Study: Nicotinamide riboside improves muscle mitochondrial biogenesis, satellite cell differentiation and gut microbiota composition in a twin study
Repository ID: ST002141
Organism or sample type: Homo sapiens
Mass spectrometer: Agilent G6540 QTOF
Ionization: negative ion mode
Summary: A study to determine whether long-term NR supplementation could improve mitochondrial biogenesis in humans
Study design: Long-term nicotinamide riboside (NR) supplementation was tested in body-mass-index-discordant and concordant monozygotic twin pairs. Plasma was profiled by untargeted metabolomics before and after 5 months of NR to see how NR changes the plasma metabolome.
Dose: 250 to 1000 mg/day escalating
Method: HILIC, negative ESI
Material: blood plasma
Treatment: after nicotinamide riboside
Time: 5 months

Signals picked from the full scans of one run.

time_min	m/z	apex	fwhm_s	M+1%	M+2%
7.67	259.001	9.7e2	10	-	-
7.67	695.002	9.6e2	21	-	-
7.67	418.991	9.3e2	6	-	-
7.68	358.996	9.2e2	5	-	-
7.69	422.999	9.8e2	20	-	-
7.69	549.003	9.4e2	20	-	-
7.70	374.990	1.4e3	29	-	-
7.70	468.992	9.6e2	9	-	-
7.71	336.989	9.1e2	12	-	-
7.72	322.994	1.1e3	12	-	-
7.72	332.999	8.9e2	12	-	-
7.73	461.000	8.8e2	12	-	-
7.74	326.991	1.4e3	40	-	-
7.74	572.998	8.9e2	19	-	-
7.75	394.992	9.1e2	17	-	-
7.75	424.991	8.9e2	14	-	-
7.76	360.994	1.0e3	7	-	-
7.76	338.991	9.9e2	9	-	-
7.76	500.992	9.4e2	13	-	-
7.77	344.986	9.9e2	17	-	-
7.77	444.995	9.8e2	12	-	-
7.77	268.985	9.6e2	7	-	-
7.77	416.998	9.5e2	40	-	-
7.78	568.997	1.1e3	12	-	-
7.78	518.999	9.2e2	11	-	-
7.78	484.996	8.8e2	38	-	-
7.80	530.999	8.9e2	7	-	-
7.81	450.995	1.2e3	9	-	-
7.81	308.996	1.1e3	29	-	-
7.81	382.996	8.8e2	13	-	-
7.82	276.993	1.3e3	24	-	-
7.82	440.995	1.1e3	21	-	-
7.82	342.985	9.7e2	9	-	-
7.82	505.003	9.4e2	4	-	-
7.82	523.000	9.3e2	13	-	-
7.83	418.997	1.1e3	9	-	-
7.83	464.997	1.0e3	43	-	-
7.83	645.003	8.9e2	15	-	-
7.84	452.999	1.2e3	6	-	-
7.84	376.994	1.1e3	9	-	-
7.84	602.997	9.3e2	34	-	-
7.84	436.996	9.3e2	10	-	-
7.85	356.993	1.3e3	28	-	-
7.86	380.995	1.0e3	7	-	-
7.86	499.005	8.8e2	6	-	-
7.87	564.998	1.1e3	28	-	-
7.87	256.987	9.8e2	31	-	-
7.87	294.987	9.5e2	12	-	-
7.88	368.987	1.1e3	4	-	-
7.88	338.994	1.0e3	7	-	-
7.88	340.997	9.4e2	7	-	-
7.88	637.000	8.8e2	31	-	-
7.89	488.997	1.0e3	29	-	-
7.89	649.001	8.9e2	19	-	-
7.90	458.992	8.8e2	20	-	-
7.91	470.999	1.0e3	20	-	-
7.91	466.996	9.1e2	48	-	-
7.92	336.860	1.4e3	5	-	-
7.92	314.872	9.8e2	4	-	-
7.93	616.993	8.8e2	17	-	-
7.95	532.993	1.0e3	9	-	-
7.95	480.998	9.3e2	15	-	-
7.96	434.990	1.0e3	7	-	-
7.96	418.989	9.7e2	10	-	-
7.96	657.001	9.0e2	17	-	-
7.96	537.001	8.9e2	7	-	-
7.97	244.990	1.0e3	10	-	-
7.98	370.994	1.0e3	9	-	-
7.99	372.994	1.0e3	9	-	-
7.99	554.998	9.4e2	24	-	-
7.99	386.994	9.0e2	4	-	-
7.99	382.995	8.8e2	9	-	-
8.00	296.998	1.2e3	17	-	-
8.00	598.996	9.5e2	24	-	-
8.00	399.002	9.2e2	8	-	-
8.00	468.995	8.8e2	6	-	-
8.01	368.993	1.0e3	7	-	-
8.01	308.998	1.0e3	21	-	-
8.01	438.995	9.8e2	29	-	-
8.01	508.994	9.2e2	28	-	-
8.02	389.000	9.7e2	6	-	-
8.02	588.996	9.1e2	10	-	-
8.02	687.004	9.1e2	20	-	-
8.03	326.990	1.2e3	40	-	-
8.03	452.992	9.2e2	15	-	-
8.03	674.993	8.8e2	12	-	-
8.04	292.987	1.2e3	6	-	-
8.04	342.990	9.0e2	10	-	-
8.04	566.993	9.0e2	15	-	-
8.04	416.994	9.0e2	15	-	-
8.05	314.990	1.4e3	17	-	-
8.05	418.997	9.1e2	3	-	-
8.05	396.993	9.0e2	16	-	-
8.06	658.999	9.7e2	24	-	-
8.06	324.992	9.5e2	16	-	-
8.07	306.996	9.6e2	17	-	-
8.07	679.002	9.0e2	29	-	-
8.08	134.865	1.2e3	6	-	-
8.08	408.998	1.0e3	6	-	-
8.08	562.997	8.9e2	8	-	-
8.08	522.998	8.9e2	25	-	-
8.09	132.868	1.1e3	15	-	-
8.10	533.000	9.9e2	10	-	-
8.11	668.790	9.6e2	4	-	-
8.12	564.830	1.1e3	4	-	-
8.13	440.992	1.0e3	7	-	-
8.15	312.992	1.0e3	24	-	-
8.16	358.996	1.4e3	66	-	-
8.17	318.985	9.9e2	16	-	-
8.17	162.839	9.5e2	19	-	-
8.18	390.998	1.1e3	76	-	-
8.19	294.985	1.2e3	13	-	-
8.21	160.842	1.2e3	7	-	-
8.25	452.998	9.8e2	9	-	-
8.28	458.991	1.1e3	27	-	-
8.30	386.995	8.9e2	10	-	-
8.33	450.996	8.9e2	18	-	-
8.34	490.989	9.0e2	12	-	-
8.35	420.998	8.9e2	26	-	-
8.36	262.994	9.6e2	15	-	-
8.37	212.997	8.9e2	4	-	-
8.39	432.996	1.1e3	12	-	-
8.39	326.993	1.1e3	4	-	-
8.39	226.994	9.7e2	18	-	-
8.40	637.004	9.0e2	9	-	-
8.41	294.985	1.1e3	23	-	-
8.42	318.988	1.1e3	11	-	-
8.42	392.992	9.5e2	9	-	-
8.43	423.000	1.0e3	10	-	-
8.43	452.992	9.2e2	13	-	-
8.44	420.991	1.1e3	5	-	-
8.44	428.994	9.5e2	13	-	-
8.45	374.991	1.1e3	63	-	-
8.46	218.989	9.0e2	15	-	-
8.48	244.988	1.1e3	31	-	-
8.50	376.991	9.5e2	18	-	-
8.52	434.996	9.2e2	15	-	-
8.52	555.002	8.9e2	7	-	-
8.52	368.992	8.8e2	21	-	-
8.53	400.995	9.0e2	22	-	-
8.54	440.995	9.0e2	20	-	-
8.55	424.990	9.6e2	12	-	-
8.55	228.992	9.3e2	17	-	-
8.56	472.993	9.2e2	16	-	-
8.57	408.994	1.0e3	38	-	-
8.57	372.995	9.6e2	5	-	-
8.57	566.997	9.3e2	40	-	-
8.59	356.996	1.0e3	12	-	-
8.59	321.000	9.1e2	16	-	-
8.60	436.995	1.1e3	14	-	-
8.60	586.999	9.6e2	69	-	-
8.60	420.997	8.8e2	11	-	-
8.60	332.995	8.8e2	6	-	-
8.61	276.992	1.3e3	6	-	-
8.61	582.988	1.0e3	6	-	-
8.62	488.994	9.6e2	29	-	-
8.63	454.996	8.9e2	45	-	-
8.64	300.992	9.5e2	54	-	-
8.64	486.999	9.3e2	12	-	-
8.65	338.991	8.8e2	6	-	-
8.66	516.997	9.6e2	31	-	-
8.67	368.994	1.1e3	15	-	-
8.67	424.991	9.0e2	8	-	-
8.67	370.995	8.8e2	48	-	-
8.69	244.992	1.2e3	17	-	-
8.69	514.991	9.3e2	5	-	-
8.70	450.998	1.1e3	13	-	-
8.70	422.998	8.9e2	14	-	-
8.70	478.998	8.8e2	26	-	-
8.71	440.996	9.4e2	44	-	-
8.72	356.994	1.0e3	9	-	-
8.73	324.991	9.9e2	10	-	-
8.76	418.994	1.0e3	12	-	-
8.76	563.001	9.1e2	23	-	-
8.77	306.997	9.4e2	13	-	-
8.78	420.996	9.7e2	24	-	-
8.79	500.997	9.7e2	12	-	-
8.79	382.993	8.8e2	22	-	-
8.79	472.997	8.8e2	20	-	-
8.80	356.993	1.1e3	17	-	-
8.81	318.986	9.7e2	15	-	-
8.81	406.994	9.6e2	18	-	-
8.82	372.991	1.0e3	8	-	-
8.82	296.995	9.2e2	6	-	-
8.83	599.000	9.1e2	49	-	-
8.83	578.991	8.8e2	9	-	-
8.84	487.000	1.0e3	20	-	-
8.85	414.994	9.9e2	10	-	-
8.85	468.993	9.8e2	13	-	-
8.85	502.996	9.1e2	29	-	-
8.86	564.995	1.1e3	13	-	-
8.88	421.000	8.8e2	4	-	-
8.89	326.989	1.2e3	15	-	-
8.90	226.995	1.0e3	9	-	-
8.90	445.000	9.2e2	6	-	-
8.90	376.994	8.8e2	7	-	-
8.91	480.997	1.1e3	9	-	-
8.93	376.990	1.2e3	8	-	-
8.94	452.997	9.9e2	17	-	-
8.95	436.998	1.0e3	23	-	-
